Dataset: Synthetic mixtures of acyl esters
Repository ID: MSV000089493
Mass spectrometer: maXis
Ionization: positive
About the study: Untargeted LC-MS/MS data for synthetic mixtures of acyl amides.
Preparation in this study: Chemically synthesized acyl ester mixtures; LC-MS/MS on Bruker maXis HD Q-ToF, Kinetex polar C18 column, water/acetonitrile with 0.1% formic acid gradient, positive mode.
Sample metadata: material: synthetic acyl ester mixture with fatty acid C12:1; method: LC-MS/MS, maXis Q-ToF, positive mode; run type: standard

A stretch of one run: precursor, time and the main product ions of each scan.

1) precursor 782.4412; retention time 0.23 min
196.8649 [33%]
198.8606 [34%]
200.8591 [12%]
254.8229 [65%]
256.8215 [100%]
258.8170 [38%]
260.8150 [6%]
312.7826 [20%]
314.7801 [38%]
316.7765 [18%]
370.7399 [14%]
372.7384 [34%]
374.7340 [28%]
376.7292 [15%]
428.6995 [15%]
430.6941 [43%]
432.6922 [51%]
434.6887 [19%]
486.6569 [10%]
488.6568 [22%]
490.6529 [35%]
546.6141 [14%]
548.6106 [17%]
550.6095 [20%]
604.5712 [4%]
606.5698 [10%]
608.5672 [7%]
666.5219 [5%]

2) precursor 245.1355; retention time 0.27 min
159.0061 [9%]
160.1118 [7%]
172.1116 [8%]
243.1161 [17%]
245.1360 [100%]

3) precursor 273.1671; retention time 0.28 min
196.8611 [2%]
271.1541 [6%]
273.1677 [100%]

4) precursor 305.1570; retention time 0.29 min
151.0701 [2%]
152.9438 [98%]
155.9327 [3%]
165.0053 [3%]
170.9547 [100%]
188.9650 [62%]
206.9746 [5%]
211.9847 [3%]
212.2358 [10%]
230.9590 [8%]
233.1514 [9%]
245.1384 [3%]
248.9711 [8%]
273.1405 [2%]
303.1386 [3%]
303.1768 [3%]
305.1562 [83%]

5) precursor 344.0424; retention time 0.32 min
152.0377 [24%]
152.9440 [100%]
154.9403 [25%]
170.0482 [46%]
170.9553 [73%]
172.9520 [26%]
188.0149 [41%]
188.0596 [54%]
188.9656 [54%]
190.0095 [8%]
190.9621 [16%]
206.0250 [55%]
206.0697 [37%]
207.0710 [5%]
208.0217 [15%]
224.0357 [97%]
225.0411 [6%]
226.0325 [30%]
230.0520 [9%]
230.9596 [7%]
242.0455 [20%]
244.0430 [7%]
248.0612 [13%]
266.0303 [20%]
266.0718 [5%]
269.1353 [15%]
284.0404 [23%]
286.0365 [7%]

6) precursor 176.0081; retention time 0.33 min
146.0062 [100%]
147.0041 [16%]
148.0741 [8%]
148.1094 [8%]
149.1214 [5%]
152.9927 [18%]
159.0044 [42%]

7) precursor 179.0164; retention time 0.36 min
144.9862 [4%]
156.9738 [9%]
159.0068 [100%]
162.1238 [5%]
168.9581 [8%]
174.9853 [14%]

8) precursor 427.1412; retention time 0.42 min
157.0128 [12%]
159.1172 [6%]
165.0154 [6%]
170.9577 [6%]
181.0115 [26%]
191.0585 [12%]
192.0603 [6%]
193.0669 [6%]
198.0045 [6%]
199.0213 [18%]
209.0696 [27%]
211.0579 [11%]
226.0621 [6%]
235.0577 [66%]
236.0688 [8%]
251.0800 [12%]
253.0671 [100%]
254.0740 [9%]
255.0614 [7%]
256.0420 [7%]
305.1265 [6%]
331.1218 [9%]
349.0728 [6%]
355.2635 [21%]
356.2750 [6%]
369.1999 [9%]
425.2870 [5%]

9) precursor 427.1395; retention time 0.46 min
155.0253 [6%]
157.0123 [16%]
159.1176 [7%]
181.0120 [39%]
191.0586 [15%]
192.0584 [7%]
193.0537 [7%]
199.0223 [16%]
209.0701 [20%]
211.0620 [7%]
233.0787 [6%]
235.0578 [72%]
236.0577 [6%]
247.1110 [7%]
251.0751 [15%]
251.1290 [6%]
252.0827 [6%]
253.0681 [100%]
254.0742 [9%]
255.0640 [6%]
256.0367 [6%]
269.0871 [9%]
273.0951 [6%]
312.0826 [6%]
331.1173 [12%]
348.0679 [9%]
355.2611 [32%]
356.2665 [7%]

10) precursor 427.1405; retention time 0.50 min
152.9446 [4%]
157.0125 [5%]
165.0142 [15%]
181.0101 [19%]
191.0580 [10%]
193.0533 [6%]
199.0211 [12%]
209.0688 [13%]
210.0715 [4%]
211.0575 [5%]
233.0682 [6%]
235.0580 [82%]
236.0654 [7%]
251.0838 [5%]
253.0685 [100%]
254.0713 [12%]
255.0707 [5%]
263.1260 [4%]
271.0633 [5%]
271.1040 [11%]
281.1371 [4%]
287.1317 [6%]
355.2632 [22%]
356.2700 [8%]
369.2029 [9%]

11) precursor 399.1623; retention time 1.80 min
147.0839 [3%]
159.0045 [3%]
163.1474 [19%]
181.1592 [10%]
182.1626 [3%]
209.0838 [4%]
263.1186 [3%]
319.1140 [4%]
319.1481 [3%]
321.1472 [20%]
321.2308 [3%]
323.1338 [3%]
337.1628 [5%]
338.8604 [3%]
339.1581 [100%]
340.1627 [19%]
341.0943 [7%]
341.1609 [6%]
397.2164 [4%]

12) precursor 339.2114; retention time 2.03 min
152.0610 [100%]
153.0686 [26%]
165.0695 [45%]
166.0759 [28%]
167.0826 [48%]
175.0170 [13%]
209.0772 [16%]
228.0896 [52%]
229.0438 [29%]
229.0998 [16%]
233.0349 [21%]
239.1455 [13%]
247.0506 [73%]
251.0491 [14%]
257.1529 [16%]
265.0621 [75%]
273.1411 [15%]
275.1718 [13%]
337.1398 [12%]
337.1977 [18%]
339.2142 [34%]

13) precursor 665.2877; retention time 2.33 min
155.0319 [15%]
155.0669 [5%]
223.0929 [4%]
237.1101 [5%]
255.1254 [11%]
267.1189 [9%]
273.1354 [5%]
321.2394 [11%]
322.2388 [5%]
323.2497 [7%]
325.1989 [100%]
326.2026 [23%]
333.1486 [5%]
337.1011 [8%]
337.2006 [11%]
339.2174 [40%]
340.2138 [9%]
341.2174 [5%]
343.2227 [18%]
353.1971 [24%]
354.1987 [8%]
355.2142 [17%]
357.1590 [4%]
365.1472 [6%]
367.2081 [8%]
368.2115 [5%]
387.1725 [5%]
663.4634 [10%]

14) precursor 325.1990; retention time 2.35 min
151.0539 [16%]
152.0614 [86%]
153.0687 [78%]
154.0733 [9%]
155.0656 [21%]
167.0853 [11%]
168.0552 [29%]
168.9169 [14%]
169.0610 [9%]
170.0719 [8%]
171.0808 [12%]
179.0629 [17%]
186.9263 [12%]
187.0290 [8%]
195.0796 [13%]
215.0247 [38%]
223.0838 [11%]
228.0933 [37%]
229.1022 [15%]
233.0357 [100%]
234.0399 [9%]
235.1318 [10%]
237.1093 [14%]
251.0473 [82%]
252.0481 [14%]
255.1271 [32%]
273.1371 [73%]
325.1995 [89%]

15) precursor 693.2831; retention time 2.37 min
155.0303 [56%]
156.0329 [3%]
169.0480 [9%]
177.0139 [6%]
219.0951 [4%]
221.1520 [20%]
239.1582 [4%]
273.1349 [5%]
311.1487 [4%]
317.1707 [4%]
321.2395 [6%]
325.1969 [7%]
339.2134 [11%]
340.2260 [4%]
353.1931 [100%]
354.1995 [16%]
355.2109 [9%]
361.1978 [6%]
363.0799 [7%]
365.1319 [5%]
365.1937 [5%]
365.2217 [5%]
367.2137 [12%]
375.1750 [12%]
377.1848 [4%]
395.2799 [5%]
397.2391 [14%]
399.1761 [3%]

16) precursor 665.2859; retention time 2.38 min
155.0293 [18%]
155.0694 [3%]
169.0467 [4%]
205.0806 [3%]
221.1511 [4%]
237.1182 [5%]
255.1278 [7%]
273.1370 [12%]
321.2404 [10%]
322.2386 [5%]
325.1981 [100%]
326.2014 [19%]
337.1629 [4%]
337.2070 [8%]
339.1437 [4%]
339.2132 [35%]
340.2212 [4%]
343.2241 [4%]
353.1943 [41%]
354.1957 [5%]
355.2141 [11%]
364.0770 [3%]
365.1325 [4%]
365.3050 [4%]
367.2108 [13%]
371.1779 [3%]
375.1762 [4%]
663.4588 [9%]

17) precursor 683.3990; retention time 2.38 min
155.0306 [64%]
156.0334 [3%]
169.0458 [3%]
197.0774 [2%]
205.0840 [3%]
221.1515 [11%]
222.1562 [2%]
239.1662 [3%]
311.1506 [2%]
315.1576 [2%]
325.2003 [3%]
335.2165 [2%]
337.1996 [2%]
339.2129 [5%]
340.2195 [3%]
341.0942 [2%]
343.2207 [5%]
353.1930 [100%]
354.1958 [22%]
355.2142 [11%]
356.2216 [3%]
367.2097 [4%]
683.4091 [3%]

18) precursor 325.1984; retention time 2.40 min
152.0612 [53%]
153.0690 [40%]
154.0741 [5%]
155.0674 [21%]
167.0843 [5%]
168.0553 [11%]
169.0606 [7%]
179.0846 [4%]
186.9248 [5%]
191.0644 [5%]
193.1163 [4%]
195.0788 [9%]
215.0267 [38%]
216.0261 [4%]
223.0760 [5%]
228.0930 [22%]
229.1005 [20%]
233.0353 [65%]
237.1141 [17%]
251.0473 [57%]
251.1214 [5%]
252.0516 [5%]
255.1283 [33%]
256.1308 [6%]
273.1363 [34%]
274.1434 [10%]
323.1880 [7%]
325.1993 [100%]

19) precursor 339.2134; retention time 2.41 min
152.0614 [94%]
153.0719 [30%]
165.0695 [87%]
166.0751 [31%]
167.0855 [39%]
175.0176 [12%]
182.0742 [21%]
215.0247 [29%]
221.1415 [12%]
223.1032 [12%]
228.0916 [26%]
229.0403 [28%]
230.0458 [14%]
233.0342 [39%]
243.1127 [13%]
247.0520 [100%]
248.0618 [10%]
251.0478 [14%]
257.1535 [35%]
258.1644 [20%]
265.0616 [72%]
275.1728 [21%]
296.2926 [15%]
337.1698 [9%]
337.2058 [16%]
339.2184 [35%]

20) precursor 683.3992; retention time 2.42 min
155.0307 [69%]
156.0331 [4%]
177.0448 [3%]
221.1515 [24%]
237.1063 [3%]
239.1588 [5%]
243.1299 [4%]
255.1231 [3%]
311.1511 [4%]
325.1984 [15%]
326.1978 [3%]
335.2159 [10%]
339.2133 [7%]
340.2170 [4%]
341.0965 [7%]
341.2053 [4%]
343.2205 [8%]
351.2160 [4%]
353.1934 [100%]
354.1985 [26%]
355.2094 [16%]
356.2185 [6%]
359.2165 [5%]
365.2093 [3%]
367.2098 [8%]
383.2068 [3%]
387.1654 [4%]
389.1910 [7%]

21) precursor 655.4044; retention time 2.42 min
155.0312 [49%]
156.0358 [5%]
205.0829 [5%]
219.0949 [6%]
221.1506 [18%]
223.0957 [5%]
239.1627 [6%]
257.1598 [5%]
275.1709 [7%]
311.1480 [6%]
321.2421 [10%]
325.1983 [100%]
326.2014 [30%]
327.0737 [8%]
327.2089 [6%]
337.2036 [6%]
339.2134 [39%]
340.2173 [7%]
353.1916 [87%]
353.2293 [14%]
354.1968 [23%]
354.2338 [9%]
355.1112 [6%]
355.1866 [8%]
355.2260 [9%]
359.1765 [6%]
359.2147 [6%]
361.1894 [9%]

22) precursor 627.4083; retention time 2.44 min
155.0669 [3%]
181.0860 [4%]
197.0785 [2%]
238.0644 [3%]
243.1343 [3%]
247.1275 [3%]
295.1559 [3%]
301.1420 [9%]
315.1541 [4%]
321.2381 [6%]
323.1454 [4%]
325.1981 [100%]
326.2031 [17%]
327.0785 [62%]
327.2037 [3%]
328.0790 [10%]
329.1712 [4%]
335.1779 [3%]
339.2146 [4%]
340.2210 [3%]
343.2249 [5%]
349.0594 [4%]
353.2226 [5%]
354.1852 [3%]
355.1771 [3%]
355.2160 [4%]
624.0342 [21%]
625.0266 [4%]

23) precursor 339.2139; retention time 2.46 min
149.1324 [10%]
152.0612 [100%]
153.0669 [32%]
165.0704 [43%]
166.0767 [18%]
167.0843 [40%]
168.0588 [8%]
169.0619 [10%]
175.0160 [12%]
182.0710 [10%]
209.0779 [12%]
215.0250 [10%]
221.1402 [9%]
228.0931 [27%]
229.0429 [22%]
233.0365 [24%]
237.1101 [9%]
247.0508 [66%]
248.0570 [11%]
251.0454 [20%]
257.1619 [28%]
259.1192 [10%]
265.0602 [44%]
273.1343 [10%]
275.1706 [14%]
296.2969 [13%]
337.2034 [19%]
339.2166 [40%]

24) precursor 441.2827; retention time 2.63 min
176.9894 [4%]
269.1400 [8%]
323.2443 [6%]
341.2482 [4%]
363.0764 [9%]
379.1734 [10%]
439.2685 [15%]
441.2829 [100%]

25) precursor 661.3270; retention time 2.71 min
169.0510 [5%]
181.0834 [3%]
197.0770 [4%]
291.1238 [4%]
305.1353 [3%]
305.2053 [3%]
305.2642 [3%]
318.2432 [3%]
319.2238 [10%]
320.2193 [4%]
321.2394 [100%]
322.2412 [18%]
323.1489 [5%]
323.2546 [9%]
325.1699 [3%]
339.1808 [3%]
339.2372 [6%]
341.0942 [4%]
353.2300 [4%]
361.1753 [4%]
361.2346 [4%]
362.2691 [3%]
363.0741 [61%]
364.0787 [13%]
365.1436 [4%]
365.2274 [4%]
367.2462 [17%]
659.4425 [3%]

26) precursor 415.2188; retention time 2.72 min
152.0635 [5%]
153.0737 [5%]
165.0706 [8%]
166.0798 [4%]
167.0839 [8%]
233.0388 [4%]
241.1104 [6%]
247.0497 [7%]
251.0482 [6%]
259.1212 [15%]
265.0594 [10%]
319.1923 [13%]
320.1945 [4%]
335.1554 [4%]
337.2044 [28%]
338.2098 [6%]
339.2223 [8%]
340.2214 [4%]
341.0951 [100%]
353.1768 [13%]
355.1103 [19%]
355.2137 [19%]
356.1143 [6%]
356.2132 [5%]
357.2293 [12%]
375.2455 [6%]

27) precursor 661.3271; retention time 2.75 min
319.1871 [3%]
319.2198 [6%]
320.2184 [3%]
320.2521 [2%]
321.2397 [100%]
322.2436 [24%]
323.1434 [6%]
323.2541 [5%]
325.2011 [3%]
337.2041 [2%]
339.2384 [5%]
343.2218 [4%]
344.2252 [3%]
355.2102 [3%]
355.2645 [3%]
358.1689 [2%]
361.2388 [4%]
362.2299 [2%]
363.0779 [60%]
363.1960 [3%]
364.0803 [9%]
365.2335 [2%]
367.2439 [12%]
381.0863 [3%]
627.4445 [2%]

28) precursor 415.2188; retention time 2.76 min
152.0620 [9%]
165.0701 [6%]
167.0812 [7%]
223.0986 [4%]
229.0421 [3%]
235.0549 [3%]
241.1117 [5%]
247.0544 [7%]
259.1253 [10%]
265.0609 [4%]
319.1947 [8%]
335.1652 [4%]
337.2052 [35%]
339.2234 [11%]
341.0940 [100%]
353.1729 [12%]
355.1106 [16%]
355.2153 [23%]
356.1106 [4%]
356.2204 [6%]
357.2346 [6%]
375.2465 [4%]

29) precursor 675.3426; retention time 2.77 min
165.1269 [8%]
205.0808 [15%]
233.1077 [9%]
235.1802 [7%]
245.2216 [7%]
263.2361 [11%]
265.2532 [9%]
281.2491 [9%]
321.1671 [7%]
321.2406 [100%]
322.2421 [25%]
334.2337 [31%]
335.2226 [7%]
335.2447 [8%]
337.1066 [24%]
337.1646 [8%]
337.2069 [10%]
339.2080 [36%]
343.2205 [29%]
353.2247 [12%]
355.2169 [13%]
363.0779 [7%]
367.2122 [9%]
375.2117 [11%]
377.0904 [68%]
377.1662 [8%]
378.0952 [16%]
379.2378 [7%]

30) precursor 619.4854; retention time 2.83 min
303.2173 [4%]
321.2395 [100%]
322.2426 [22%]
323.2420 [3%]
339.2385 [19%]
340.2403 [6%]
341.2379 [3%]
357.2475 [2%]
393.9712 [2%]
475.9957 [3%]
477.9889 [3%]
540.0064 [11%]
558.0162 [3%]
603.4570 [4%]
